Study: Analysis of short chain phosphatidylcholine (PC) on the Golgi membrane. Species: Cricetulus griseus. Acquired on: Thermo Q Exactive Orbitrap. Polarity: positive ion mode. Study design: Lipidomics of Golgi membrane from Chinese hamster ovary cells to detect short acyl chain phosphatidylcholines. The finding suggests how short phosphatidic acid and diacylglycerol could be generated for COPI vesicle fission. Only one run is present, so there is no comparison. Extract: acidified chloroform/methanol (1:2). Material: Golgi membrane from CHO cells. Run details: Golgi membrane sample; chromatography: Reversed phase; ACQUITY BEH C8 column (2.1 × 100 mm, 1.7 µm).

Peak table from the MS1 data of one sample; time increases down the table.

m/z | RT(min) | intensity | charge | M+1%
387.181 | 2.96 | 1.6e6 | - | -
355.154 | 2.96 | 8.5e5 | 1 | 21
371.185 | 2.98 | 1.6e6 | 1 | 23
552.353 | 2.98 | 8.7e5 | 1 | 33
378.212 | 2.98 | 4.6e5 | 1 | 17
491.196 | 3.06 | 1.0e6 | - | -
433.154 | 3.08 | 1.9e6 | 1 | 22
309.148 | 3.08 | 7.3e5 | 1 | 22
265.216 | 3.08 | 3.9e5 | - | -
347.217 | 3.10 | 2.0e6 | 1 | 17
227.200 | 3.10 | 2.0e6 | 1 | 14
319.186 | 3.13 | 5.2e6 | 1 | 16
253.180 | 3.15 | 5.4e5 | 1 | 16
261.148 | 3.18 | 1.6e6 | 1 | 17
363.214 | 3.18 | 3.7e5 | - | -
415.210 | 3.22 | 2.6e6 | - | -
255.159 | 3.22 | 2.1e6 | 1 | 14
377.192 | 3.22 | 1.4e6 | 1 | 18
386.290 | 3.22 | 1.0e6 | 1 | 24
536.254 | 3.25 | 7.2e5 | - | -
432.202 | 3.32 | 3.8e6 | 1 | 25
416.215 | 3.32 | 7.2e5 | - | -
237.148 | 3.34 | 5.4e5 | 1 | 16
458.768 | 3.44 | 1.5e6 | 2 | 58
460.268 | 3.44 | 1.4e6 | 1 | 27
916.530 | 3.44 | 7.3e5 | 1 | 46
247.096 | 3.44 | 5.1e5 | - | -
271.190 | 3.44 | 4.8e5 | 1 | 16
378.212 | 3.44 | 3.4e5 | 1 | 15
286.201 | 3.46 | 1.7e6 | 1 | 17
355.203 | 3.46 | 6.5e5 | - | -
314.232 | 3.46 | 5.8e5 | 1 | 19
597.338 | 3.46 | 4.0e5 | 1 | 32
784.390 | 3.46 | 3.4e5 | 1 | 44
538.337 | 3.54 | 7.6e5 | 1 | 31
446.238 | 3.58 | 7.8e5 | 1 | 24
423.120 | 3.58 | 4.4e5 | 1 | 25
463.164 | 3.61 | 4.9e5 | 1 | 24
430.222 | 3.63 | 1.8e6 | 1 | 27
407.146 | 3.63 | 1.3e6 | 1 | 25
429.191 | 3.65 | 4.7e6 | 1 | 25
474.248 | 3.65 | 1.4e6 | 1 | 28
446.217 | 3.65 | 9.5e5 | 1 | 26
211.169 | 3.75 | 3.4e5 | 1 | 15
274.165 | 3.77 | 3.2e6 | 1 | 13
402.227 | 3.77 | 2.8e6 | 1 | 26
357.169 | 3.77 | 3.9e5 | 1 | 26
237.112 | 3.77 | 3.9e6 | 1 | 16
395.125 | 3.77 | 8.0e5 | 1 | 26
379.151 | 3.80 | 2.8e6 | 1 | 23
353.138 | 3.82 | 6.0e5 | 1 | 21
459.238 | 3.82 | 5.4e5 | - | -
331.130 | 3.84 | 2.6e6 | 1 | 15
409.175 | 3.84 | 2.1e6 | 1 | 23
425.149 | 3.84 | 7.7e5 | 1 | 22
371.185 | 3.96 | 3.6e6 | 1 | 25
416.243 | 3.96 | 8.5e5 | 1 | 28
493.232 | 4.00 | 4.4e5 | 1 | 19
324.194 | 4.00 | 4.3e5 | - | -
388.211 | 4.02 | 4.6e5 | 1 | 23
528.319 | 4.04 | 1.5e6 | 2 | 60
339.123 | 4.04 | 3.6e5 | 1 | 24
393.131 | 4.04 | 3.4e5 | - | -
492.227 | 4.05 | 1.9e6 | - | -
464.196 | 4.05 | 7.5e5 | 1 | 24
367.154 | 4.05 | 5.2e5 | 1 | 28
311.164 | 4.09 | 3.6e5 | - | -
387.181 | 4.11 | 2.2e6 | - | -
490.280 | 4.11 | 3.5e5 | - | -
518.311 | 4.13 | 1.1e6 | - | -
473.254 | 4.14 | 6.3e5 | - | -
325.143 | 4.14 | 3.8e5 | 1 | 22
519.315 | 4.17 | 3.4e5 | - | -
235.096 | 4.24 | 3.7e5 | - | -
221.117 | 4.25 | 5.7e5 | - | -
255.159 | 4.29 | 4.4e5 | 1 | 19
633.352 | 4.32 | 1.6e6 | 1 | 36
327.159 | 4.33 | 1.3e6 | 1 | 22
518.239 | 4.42 | 3.5e5 | 1 | 22
501.212 | 4.43 | 5.2e5 | 1 | 29
489.180 | 4.44 | 1.7e6 | 1 | 25
534.238 | 4.57 | 5.2e5 | 1 | 31
353.138 | 4.57 | 5.2e5 | - | -
386.729 | 4.59 | 2.5e6 | 2 | 42
772.451 | 4.59 | 1.9e6 | 1 | 44
295.227 | 4.59 | 7.3e5 | - | -
209.130 | 4.59 | 3.3e5 | 1 | 11
468.309 | 4.63 | 4.2e5 | 1 | 29
283.190 | 4.64 | 8.9e5 | 1 | 17
399.193 | 4.67 | 3.5e5 | - | -
263.091 | 4.69 | 3.6e5 | 1 | 16
339.159 | 4.76 | 5.7e5 | 1 | 21
519.202 | 4.78 | 1.1e6 | - | -
225.127 | 4.78 | 8.7e5 | 1 | 18
628.184 | 4.78 | 6.7e5 | 1 | 27
413.160 | 4.81 | 1.8e6 | 1 | 23
458.217 | 4.81 | 5.0e5 | 1 | 27
430.186 | 4.84 | 6.1e5 | 1 | 28
414.227 | 4.94 | 4.0e6 | 1 | 27
371.198 | 4.94 | 3.3e6 | 1 | 23
249.112 | 4.94 | 2.5e6 | 1 | 16
221.153 | 4.94 | 1.4e6 | 1 | 17
559.194 | 4.94 | 7.3e5 | - | -
233.117 | 4.94 | 4.7e5 | 1 | 20
302.232 | 4.94 | 3.3e5 | - | -
443.206 | 4.96 | 7.8e5 | 1 | 24
416.256 | 4.96 | 6.7e5 | - | -
315.135 | 4.96 | 6.0e5 | 1 | 19
301.120 | 4.96 | 4.5e5 | - | -
415.188 | 5.00 | 1.1e6 | - | -
460.246 | 5.00 | 4.5e5 | - | -
508.223 | 5.02 | 8.5e5 | - | -
480.191 | 5.03 | 4.0e5 | 1 | 23
463.165 | 5.05 | 2.6e6 | 1 | 25
447.206 | 5.05 | 2.2e6 | 1 | 24
461.185 | 5.05 | 2.2e6 | - | -
402.240 | 5.05 | 4.9e5 | 1 | 27
357.182 | 5.07 | 1.9e6 | 1 | 21
305.247 | 5.07 | 4.5e5 | 1 | 22
281.154 | 5.09 | 3.3e5 | - | -
506.243 | 5.12 | 6.2e5 | - | -
462.189 | 5.12 | 5.2e5 | - | -
367.154 | 5.17 | 3.7e5 | - | -
405.146 | 5.24 | 1.1e6 | - | -
327.078 | 5.29 | 4.1e5 | 1 | 17
321.146 | 5.29 | 3.5e5 | 1 | 24
429.204 | 5.33 | 1.4e6 | 1 | 24
400.212 | 5.33 | 7.6e5 | 1 | 26
355.154 | 5.33 | 6.1e5 | 1 | 27
474.261 | 5.33 | 5.1e5 | 1 | 29
331.130 | 5.33 | 3.7e5 | 1 | 19
219.101 | 5.37 | 2.0e6 | 1 | 14
455.275 | 5.37 | 1.0e6 | 1 | 26
377.136 | 5.37 | 4.1e5 | 1 | 26
209.154 | 5.39 | 2.7e6 | 1 | 15
265.107 | 5.39 | 4.0e5 | 1 | 19
580.280 | 5.44 | 4.1e5 | - | -
270.170 | 5.45 | 1.1e6 | 1 | 16
401.159 | 5.46 | 2.4e6 | 1 | 24
369.182 | 5.49 | 4.2e6 | 1 | 21
519.227 | 5.49 | 3.0e6 | 1 | 29
535.222 | 5.49 | 2.2e6 | 1 | 26
414.240 | 5.49 | 2.0e6 | 1 | 21
313.120 | 5.49 | 1.2e6 | 1 | 16
543.199 | 5.49 | 9.9e5 | 1 | 37
566.275 | 5.49 | 7.9e5 | 1 | 35
383.149 | 5.49 | 5.5e5 | 1 | 25
564.285 | 5.49 | 5.0e5 | 1 | 29
503.232 | 5.49 | 4.3e5 | - | -
520.205 | 5.49 | 4.1e5 | - | -
517.212 | 5.49 | 3.9e5 | 1 | 31
407.125 | 5.49 | 3.6e5 | 1 | 28
391.164 | 5.49 | 3.4e5 | 1 | 17
391.151 | 5.51 | 1.1e6 | 1 | 29
249.112 | 5.51 | 7.8e5 | 1 | 18
279.232 | 5.51 | 7.3e5 | 1 | 20
297.242 | 5.52 | 1.0e6 | 1 | 19
414.227 | 5.52 | 7.2e5 | 1 | 27
309.148 | 5.58 | 2.0e6 | 1 | 24
235.169 | 5.58 | 5.7e5 | 1 | 18
459.251 | 5.63 | 8.6e5 | - | -
432.165 | 5.73 | 3.6e6 | 1 | 25
477.223 | 5.73 | 9.2e5 | 1 | 31
449.192 | 5.73 | 5.3e5 | 1 | 26
493.211 | 5.73 | 4.4e5 | - | -
237.148 | 5.81 | 1.8e6 | 1 | 16
531.227 | 5.81 | 3.9e5 | 1 | 29
219.138 | 5.81 | 3.4e5 | 1 | 16
255.232 | 5.83 | 6.3e5 | - | -
387.193 | 5.86 | 1.8e6 | 1 | 23
449.149 | 5.86 | 1.3e6 | 1 | 20
477.180 | 5.86 | 1.3e6 | 1 | 25
473.266 | 5.86 | 8.1e5 | 1 | 21
494.324 | 5.86 | 7.8e5 | 1 | 27
566.228 | 5.86 | 5.6e5 | 1 | 26
522.238 | 5.86 | 3.9e5 | 1 | 24
255.159 | 5.89 | 6.9e5 | 1 | 17
233.117 | 5.89 | 4.2e5 | 1 | 20
314.232 | 5.89 | 3.7e5 | 1 | 24
297.206 | 5.91 | 6.9e5 | 1 | 20
386.232 | 5.96 | 9.8e5 | 1 | 28
358.201 | 5.96 | 7.5e5 | 1 | 27
308.103 | 5.98 | 4.5e5 | 1 | 16
486.255 | 6.04 | 7.1e5 | 2 | 57
247.227 | 6.05 | 3.6e6 | 1 | 16
336.310 | 6.15 | 6.2e5 | 1 | 18
464.313 | 6.15 | 6.2e5 | 1 | 30
372.201 | 6.17 | 4.1e6 | 1 | 14
308.279 | 6.17 | 2.1e6 | 1 | 16
653.898 | 6.17 | 5.6e5 | 2 | 80
394.183 | 6.19 | 4.6e5 | 1 | 16
405.159 | 6.22 | 1.5e6 | 1 | 21
461.221 | 6.22 | 1.3e6 | 1 | 27
409.154 | 6.22 | 9.7e5 | 1 | 23
688.325 | 6.22 | 9.7e5 | 1 | 38
450.217 | 6.22 | 6.2e5 | 1 | 24
429.203 | 6.24 | 1.2e6 | - | -
207.101 | 6.28 | 8.3e5 | 1 | 15
475.201 | 6.31 | 3.7e6 | 1 | 25
315.135 | 6.31 | 2.4e6 | 1 | 20
393.180 | 6.31 | 2.1e6 | - | -
506.361 | 6.31 | 7.2e5 | 1 | 35
380.336 | 6.31 | 6.1e5 | 1 | 22
410.311 | 6.31 | 3.8e5 | 1 | 24
352.305 | 6.33 | 3.7e6 | 1 | 20
520.259 | 6.33 | 9.2e5 | 1 | 28
474.261 | 6.33 | 4.1e5 | - | -
379.305 | 6.38 | 4.9e6 | 1 | 22
433.154 | 6.40 | 3.5e5 | 1 | 21
423.331 | 6.43 | 1.4e6 | 1 | 26
432.178 | 6.43 | 9.1e5 | 1 | 23
454.337 | 6.43 | 5.7e5 | - | -
267.172 | 6.43 | 4.6e5 | 1 | 19
269.211 | 6.45 | 9.3e5 | 1 | 17
286.237 | 6.45 | 7.3e5 | 1 | 19
251.200 | 6.45 | 4.4e5 | 1 | 16
271.227 | 6.48 | 2.4e6 | - | -
477.236 | 6.48 | 5.9e5 | 1 | 23
225.221 | 6.48 | 4.2e5 | 1 | 20
316.284 | 6.48 | 4.1e5 | - | -
399.193 | 6.50 | 9.7e5 | 1 | 23
538.244 | 6.50 | 6.4e5 | 1 | 35
444.251 | 6.50 | 3.8e5 | 1 | 27
494.324 | 6.50 | 3.7e5 | 1 | 30
467.358 | 6.52 | 3.7e5 | 1 | 31
528.411 | 6.55 | 5.0e6 | 1 | 29
235.205 | 6.55 | 3.4e5 | - | -
293.209 | 6.57 | 1.6e6 | 1 | 17
498.364 | 6.57 | 5.1e5 | - | -
272.230 | 6.57 | 4.0e5 | 1 | 12
572.437 | 6.60 | 4.2e6 | 1 | 30
616.463 | 6.60 | 3.0e6 | 1 | 33
542.390 | 6.60 | 4.4e5 | 1 | 27
503.232 | 6.62 | 6.2e5 | 1 | 28
515.232 | 6.62 | 5.5e5 | 1 | 29
660.489 | 6.64 | 1.9e6 | 1 | 32
512.309 | 6.64 | 1.7e6 | 2 | 52
704.516 | 6.64 | 1.1e6 | 1 | 39
748.542 | 6.64 | 5.5e5 | 1 | 36
533.243 | 6.64 | 4.4e5 | 1 | 29
307.263 | 6.64 | 4.3e5 | 1 | 28
586.416 | 6.64 | 3.3e5 | 1 | 34
449.149 | 6.67 | 3.4e6 | 1 | 23
536.254 | 6.67 | 1.2e6 | 1 | 30
491.196 | 6.67 | 9.2e5 | 1 | 30
358.201 | 6.67 | 6.8e5 | 1 | 26
335.125 | 6.67 | 6.5e5 | 1 | 24
313.143 | 6.69 | 1.4e6 | 1 | 21
482.324 | 6.69 | 5.7e5 | 1 | 30
393.086 | 6.71 | 5.5e5 | 1 | 18
487.201 | 6.71 | 4.9e5 | 1 | 30
484.364 | 6.71 | 4.2e5 | 1 | 30
489.180 | 6.71 | 3.4e5 | 1 | 25
383.149 | 6.74 | 1.6e6 | 1 | 24
333.146 | 6.78 | 8.4e5 | 1 | 23
356.222 | 6.79 | 8.3e5 | 1 | 25
311.164 | 6.79 | 3.5e5 | 1 | 21
225.185 | 6.80 | 5.4e5 | 1 | 16
552.325 | 6.80 | 4.7e5 | 2 | 59
325.193 | 6.84 | 8.4e5 | 1 | 20
269.247 | 6.85 | 2.6e6 | - | -
349.141 | 6.85 | 1.2e6 | 1 | 23
372.217 | 6.85 | 7.1e5 | 1 | 23
427.212 | 6.85 | 5.2e5 | 1 | 30
337.192 | 6.89 | 1.2e6 | 1 | 21
270.251 | 6.90 | 5.0e5 | 1 | 10
273.185 | 6.92 | 3.6e5 | 1 | 22
279.159 | 6.96 | 3.8e6 | 1 | 18
324.217 | 6.96 | 8.6e5 | 1 | 22
301.141 | 6.97 | 1.4e6 | 1 | 19
205.086 | 6.97 | 9.5e5 | 1 | 14
566.275 | 6.99 | 4.9e6 | 1 | 35
559.173 | 6.99 | 1.6e6 | 1 | 35
508.304 | 6.99 | 3.7e5 | 1 | 34
543.199 | 7.01 | 4.7e6 | 1 | 34
503.207 | 7.06 | 8.5e5 | 1 | 33
521.217 | 7.06 | 6.5e5 | 1 | 31
253.216 | 7.08 | 7.4e5 | 1 | 18
387.180 | 7.11 | 1.2e6 | 1 | 25
443.243 | 7.11 | 4.3e5 | 1 | 28
524.371 | 7.14 | 5.0e6 | 1 | 29
550.350 | 7.14 | 5.9e5 | 1 | 34
520.340 | 7.14 | 4.5e5 | 1 | 31
521.243 | 7.14 | 3.6e5 | - | -
527.204 | 7.16 | 6.7e5 | 1 | 36
341.187 | 7.16 | 3.3e5 | 1 | 20
550.280 | 7.19 | 5.2e6 | 1 | 36
522.249 | 7.19 | 5.0e6 | 1 | 32
505.222 | 7.19 | 4.4e6 | 1 | 33
265.107 | 7.19 | 2.1e6 | 1 | 17
367.154 | 7.19 | 9.2e5 | 1 | 27
283.109 | 7.26 | 1.9e6 | 1 | 14
384.230 | 7.26 | 5.8e5 | 1 | 26
227.047 | 7.26 | 5.6e5 | 1 | 11
576.285 | 7.30 | 5.4e5 | 1 | 31
489.216 | 7.32 | 2.8e6 | 1 | 26
534.274 | 7.32 | 7.2e5 | 1 | 29
355.190 | 7.35 | 3.7e5 | - | -
410.736 | 7.37 | 6.8e5 | 2 | 44
820.464 | 7.37 | 4.2e5 | 1 | 46
411.734 | 7.37 | 4.0e5 | 2 | 51
356.279 | 7.39 | 5.2e6 | 1 | 21
237.148 | 7.39 | 9.6e5 | 1 | 17
544.340 | 7.39 | 6.0e5 | 1 | 30
281.153 | 7.39 | 5.3e5 | 1 | 20
740.433 | 7.42 | 1.9e6 | 1 | 43
344.185 | 7.42 | 1.3e6 | 1 | 23
327.159 | 7.42 | 9.0e5 | 1 | 24
349.141 | 7.42 | 7.6e5 | 1 | 23
385.201 | 7.42 | 7.4e5 | - | -
372.217 | 7.42 | 6.0e5 | 1 | 24
519.227 | 7.42 | 5.1e5 | - | -
282.279 | 7.44 | 9.9e5 | 1 | 19
364.223 | 7.44 | 4.8e5 | 1 | 13
249.185 | 7.44 | 4.7e5 | 1 | 19
300.290 | 7.46 | 3.4e5 | 1 | 22
381.263 | 7.49 | 5.0e5 | 1 | 25
363.220 | 7.51 | 2.2e6 | - | -
502.293 | 7.51 | 8.4e5 | 1 | 28
259.169 | 7.54 | 8.3e5 | 1 | 18
368.279 | 7.54 | 7.6e5 | 1 | 21
340.248 | 7.56 | 1.9e6 | 1 | 21
321.240 | 7.56 | 9.1e5 | 1 | 20
323.222 | 7.56 | 7.2e5 | 1 | 20
353.188 | 7.65 | 1.5e6 | 1 | 21
508.269 | 7.68 | 5.3e5 | 1 | 35
536.301 | 7.68 | 3.9e5 | 1 | 42
399.250 | 7.68 | 3.3e5 | - | -
491.243 | 7.70 | 9.1e5 | 1 | 33
520.259 | 7.70 | 7.7e5 | 1 | 26
305.215 | 7.70 | 6.4e5 | 1 | 19
313.120 | 7.70 | 6.1e5 | - | -
548.290 | 7.70 | 5.3e5 | 1 | 25
414.240 | 7.70 | 4.3e5 | 1 | 23
573.274 | 7.72 | 6.5e5 | 1 | 36
386.208 | 7.72 | 4.8e5 | 1 | 21
341.188 | 7.74 | 7.0e5 | 1 | 21
525.180 | 7.74 | 5.6e5 | 1 | 27
385.165 | 7.77 | 3.1e6 | 1 | 25
551.285 | 7.77 | 2.7e6 | 1 | 36
399.144 | 7.77 | 4.1e5 | 1 | 23
265.107 | 7.79 | 1.1e6 | 1 | 15
501.217 | 7.79 | 3.6e5 | 1 | 24
239.200 | 7.82 | 1.3e6 | 1 | 18
559.173 | 7.82 | 6.7e5 | 1 | 29
436.355 | 7.82 | 4.1e5 | - | -
543.199 | 7.84 | 1.7e6 | 1 | 35
401.159 | 7.84 | 1.7e6 | 1 | 23
383.149 | 7.84 | 7.6e5 | 1 | 29
521.218 | 7.84 | 5.9e5 | - | -
432.178 | 7.84 | 4.8e5 | 1 | 27
393.086 | 7.86 | 3.4e6 | 1 | 18
527.193 | 7.86 | 1.9e6 | 1 | 26
566.275 | 7.86 | 1.3e6 | 1 | 34
503.207 | 7.86 | 6.4e5 | 1 | 41
543.167 | 7.86 | 6.0e5 | 1 | 29
386.326 | 7.86 | 5.5e5 | - | -
337.024 | 7.86 | 4.6e5 | - | -
551.272 | 7.89 | 2.0e6 | - | -
506.215 | 7.90 | 1.5e6 | - | -
400.261 | 7.90 | 6.9e5 | 1 | 25
231.078 | 7.92 | 1.1e6 | 1 | 13
287.141 | 7.92 | 9.6e5 | 1 | 15
299.164 | 7.95 | 6.1e5 | 1 | 20
677.905 | 7.95 | 4.9e5 | 2 | 66
317.175 | 7.95 | 4.0e5 | 1 | 22
523.201 | 7.95 | 3.7e5 | 1 | 29
451.166 | 7.97 | 6.6e5 | 1 | 25
496.340 | 8.02 | 3.0e6 | 1 | 27
521.206 | 8.02 | 6.7e5 | 1 | 22
424.327 | 8.02 | 4.7e5 | 1 | 30
517.212 | 8.04 | 9.1e5 | 1 | 26
349.141 | 8.04 | 8.5e5 | 1 | 23
433.154 | 8.04 | 7.8e5 | 1 | 22
372.217 | 8.04 | 5.4e5 | 1 | 25
584.453 | 8.04 | 3.3e5 | 1 | 43
562.269 | 8.07 | 7.2e5 | - | -
325.274 | 8.07 | 3.7e5 | 1 | 19
327.159 | 8.07 | 3.4e5 | 1 | 22
505.223 | 8.09 | 1.1e6 | 1 | 34
527.205 | 8.09 | 7.0e5 | 1 | 39
279.232 | 8.09 | 6.9e5 | - | -
380.301 | 8.09 | 5.6e5 | - | -
543.178 | 8.09 | 3.7e5 | 1 | 34
550.281 | 8.12 | 1.4e6 | 1 | 38
491.243 | 8.14 | 1.9e6 | 1 | 31
508.270 | 8.14 | 8.4e5 | 1 | 35
536.301 | 8.14 | 6.5e5 | 1 | 31
337.273 | 8.14 | 4.0e5 | 1 | 24
582.437 | 8.14 | 3.9e5 | 1 | 37
583.199 | 8.16 | 4.9e5 | 1 | 30
545.243 | 8.16 | 4.7e5 | 1 | 32
567.225 | 8.19 | 1.3e6 | 1 | 28
410.348 | 8.19 | 4.4e5 | 1 | 22
537.286 | 8.20 | 1.5e6 | 1 | 29
489.228 | 8.20 | 6.9e5 | 1 | 31
336.274 | 8.20 | 4.5e5 | - | -
528.309 | 8.22 | 3.6e5 | 1 | 28
366.321 | 8.24 | 4.9e5 | - | -
339.208 | 8.26 | 2.7e6 | 1 | 20
